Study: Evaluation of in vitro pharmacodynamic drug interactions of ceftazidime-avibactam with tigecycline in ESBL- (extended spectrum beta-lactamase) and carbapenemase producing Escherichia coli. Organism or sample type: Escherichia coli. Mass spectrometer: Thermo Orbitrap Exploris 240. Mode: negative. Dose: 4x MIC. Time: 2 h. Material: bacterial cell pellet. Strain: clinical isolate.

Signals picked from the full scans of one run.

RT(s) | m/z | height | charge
88 | 68.014 | 8.3e5 | -
88 | 67.030 | 8.1e5 | -
88 | 122.036 | 8.0e5 | -
88 | 65.999 | 7.9e5 | -
88 | 116.026 | 6.4e5 | -
88 | 93.010 | 4.9e5 | -
88 | 114.936 | 4.4e5 | -
88 | 120.020 | 3.1e5 | -
88 | 79.030 | 2.9e5 | -
88 | 243.197 | 2.7e5 | -
88 | 89.015 | 2.5e5 | -
88 | 94.005 | 2.2e5 | -
88 | 229.181 | 2.0e5 | -
88 | 147.031 | 1.9e5 | -
88 | 98.025 | 1.7e5 | -
88 | 137.036 | 1.6e5 | -
88 | 182.047 | 1.6e5 | -
88 | 146.047 | 1.6e5 | -
88 | 75.009 | 1.5e5 | -
88 | 170.047 | 1.5e5 | -
88 | 64.007 | 1.3e5 | -
88 | 135.031 | 1.3e5 | -
88 | 135.020 | 1.2e5 | -
88 | 164.047 | 1.1e5 | -
88 | 156.057 | 1.1e5 | -
88 | 132.040 | 1.1e5 | -
88 | 159.031 | 9.9e4 | -
88 | 174.068 | 7.9e4 | -
88 | 215.165 | 4.0e5 | -
88 | 686.972 | 3.0e5 | -
88 | 199.134 | 3.0e5 | -
88 | 205.160 | 2.2e5 | -
88 | 266.151 | 1.3e5 | -
88 | 165.092 | 9.6e4 | -
88 | 367.359 | 7.6e4 | -
88 | 659.447 | 7.6e4 | -
89 | 171.068 | 7.2e5 | -
89 | 225.090 | 4.9e5 | -
89 | 252.100 | 3.3e5 | -
89 | 239.105 | 3.0e5 | -
89 | 237.090 | 2.7e5 | -
89 | 196.063 | 2.4e5 | -
89 | 86.000 | 1.6e5 | -
89 | 199.074 | 1.4e5 | -
89 | 200.058 | 1.1e5 | -
89 | 189.091 | 9.6e4 | -
90 | 213.090 | 5.2e5 | -
90 | 210.079 | 2.1e5 | -
90 | 223.074 | 1.8e5 | -
90 | 337.206 | 1.2e5 | -
90 | 182.989 | 1.0e5 | -
90 | 241.181 | 9.0e4 | -
90 | 116.929 | 1.8e6 | -
90 | 674.468 | 1.6e5 | 2
90 | 191.094 | 7.9e4 | -
90 | 325.148 | 7.6e4 | -
91 | 168.103 | 3.0e5 | -
91 | 239.129 | 2.6e5 | -
91 | 713.495 | 1.6e5 | 2
91 | 113.025 | 7.4e4 | -
91 | 829.520 | 7.4e4 | -
91 | 133.052 | 1.6e6 | -
91 | 131.036 | 1.2e6 | -
91 | 132.057 | 9.6e5 | -
91 | 159.068 | 7.0e5 | -
91 | 105.046 | 3.0e5 | -
91 | 205.073 | 2.9e5 | -
91 | 277.145 | 2.1e5 | -
91 | 188.094 | 2.0e5 | -
91 | 121.030 | 1.2e5 | -
91 | 313.239 | 1.2e5 | -
92 | 171.103 | 2.1e6 | -
92 | 185.119 | 9.3e5 | 1
92 | 236.096 | 7.9e5 | -
92 | 391.180 | 2.7e5 | -
92 | 141.092 | 2.2e5 | -
92 | 235.098 | 2.2e5 | -
92 | 715.003 | 1.8e5 | -
92 | 309.175 | 1.7e5 | -
92 | 688.985 | 7.5e4 | -
93 | 83.058 | 1.6e6 | -
93 | 79.944 | 1.4e6 | -
93 | 255.124 | 1.1e6 | 1
93 | 717.471 | 1.1e6 | 1
93 | 761.534 | 9.4e5 | 1
93 | 759.518 | 6.6e5 | 1
93 | 845.658 | 5.3e5 | 1
93 | 83.170 | 5.1e5 | -
93 | 665.440 | 4.3e5 | 1
93 | 700.988 | 3.8e5 | -
93 | 80.055 | 3.7e5 | -
93 | 82.834 | 3.6e5 | -
93 | 85.949 | 3.4e5 | -
93 | 705.471 | 3.2e5 | 1
93 | 771.518 | 2.9e5 | 1
93 | 731.487 | 2.6e5 | 1
93 | 707.487 | 2.3e5 | 1
93 | 79.943 | 2.2e5 | -
93 | 279.160 | 2.2e5 | -
93 | 341.180 | 2.2e5 | -
93 | 295.155 | 1.9e5 | -
93 | 743.486 | 1.9e5 | 1
93 | 349.133 | 1.9e5 | -
93 | 787.549 | 1.4e5 | 1
93 | 672.455 | 1.4e5 | -
93 | 673.481 | 1.3e5 | -
93 | 87.009 | 1.3e5 | -
93 | 271.119 | 1.2e5 | -
93 | 355.195 | 1.2e5 | -
93 | 777.595 | 1.0e5 | -
93 | 691.455 | 1.4e6 | 1
93 | 201.000 | 9.2e5 | -
93 | 763.513 | 4.4e5 | -
93 | 735.482 | 3.4e5 | -
93 | 327.164 | 2.6e5 | -
93 | 202.997 | 2.5e5 | -
93 | 645.450 | 1.9e5 | -
93 | 256.156 | 1.5e5 | -
93 | 247.138 | 1.5e5 | -
93 | 547.328 | 1.3e5 | -
93 | 251.129 | 1.2e5 | -
94 | 269.140 | 1.9e6 | -
94 | 112.986 | 1.9e6 | -
94 | 313.036 | 7.1e5 | -
94 | 321.138 | 4.7e5 | -
94 | 285.134 | 3.6e5 | -
94 | 499.238 | 2.9e5 | -
94 | 325.166 | 2.3e5 | -
94 | 712.492 | 1.5e5 | -
94 | 740.523 | 1.5e5 | -
94 | 299.161 | 1.3e5 | -
95 | 116.935 | 2.1e6 | -
95 | 285.126 | 1.7e6 | -
95 | 459.206 | 1.6e6 | -
95 | 200.093 | 1.5e6 | -
95 | 130.931 | 1.5e6 | -
95 | 163.040 | 1.5e6 | -
95 | 181.018 | 1.5e6 | -
95 | 125.900 | 1.4e6 | -
95 | 149.945 | 1.3e6 | -
95 | 207.012 | 1.3e6 | -
95 | 420.745 | 1.2e6 | 2
95 | 248.080 | 1.2e6 | -
95 | 85.030 | 1.2e6 | -
95 | 728.523 | 1.2e6 | 1
95 | 227.129 | 1.2e6 | 1
95 | 844.511 | 1.1e6 | 1
95 | 266.075 | 1.0e6 | 1
95 | 125.899 | 9.9e5 | -
95 | 409.237 | 9.8e5 | -
95 | 197.082 | 9.3e5 | -
95 | 230.983 | 9.2e5 | -
95 | 377.165 | 9.0e5 | -
95 | 169.087 | 8.9e5 | -
95 | 435.252 | 8.7e5 | -
95 | 634.445 | 8.1e5 | 1
95 | 216.995 | 8.0e5 | -
95 | 103.957 | 7.6e5 | -
95 | 700.488 | 7.0e5 | -
95 | 251.060 | 7.0e5 | -
95 | 79.615 | 6.7e5 | -
95 | 213.964 | 6.6e5 | -
95 | 277.123 | 6.6e5 | -
95 | 132.930 | 6.6e5 | -
95 | 206.960 | 6.5e5 | -
95 | 257.140 | 6.3e5 | -
95 | 351.185 | 5.9e5 | -
95 | 842.495 | 5.5e5 | -
95 | 730.540 | 4.9e5 | 1
95 | 495.274 | 4.9e5 | -
95 | 870.526 | 4.7e5 | 1
95 | 127.898 | 4.7e5 | -
95 | 167.039 | 4.2e5 | -
95 | 229.145 | 4.2e5 | -
95 | 215.129 | 4.1e5 | -
95 | 76.611 | 4.1e5 | -
95 | 105.955 | 4.0e5 | -
95 | 201.150 | 4.0e5 | -
95 | 101.025 | 3.9e5 | -
95 | 273.135 | 3.9e5 | -
95 | 156.103 | 3.8e5 | -
95 | 275.140 | 3.8e5 | -
95 | 187.098 | 3.7e5 | -
95 | 241.145 | 3.7e5 | -
95 | 674.478 | 3.6e5 | 1
95 | 79.391 | 3.6e5 | -
95 | 91.055 | 3.3e5 | -
95 | 155.072 | 3.3e5 | -
95 | 243.124 | 3.2e5 | -
95 | 245.140 | 3.1e5 | -
95 | 241.108 | 2.8e5 | -
95 | 185.082 | 2.8e5 | -
95 | 267.160 | 2.8e5 | -
95 | 632.430 | 2.7e5 | -
95 | 241.031 | 2.7e5 | -
95 | 243.160 | 2.6e5 | -
95 | 225.113 | 2.6e5 | -
95 | 217.145 | 2.6e5 | -
95 | 267.091 | 2.6e5 | -
95 | 285.207 | 2.6e5 | -
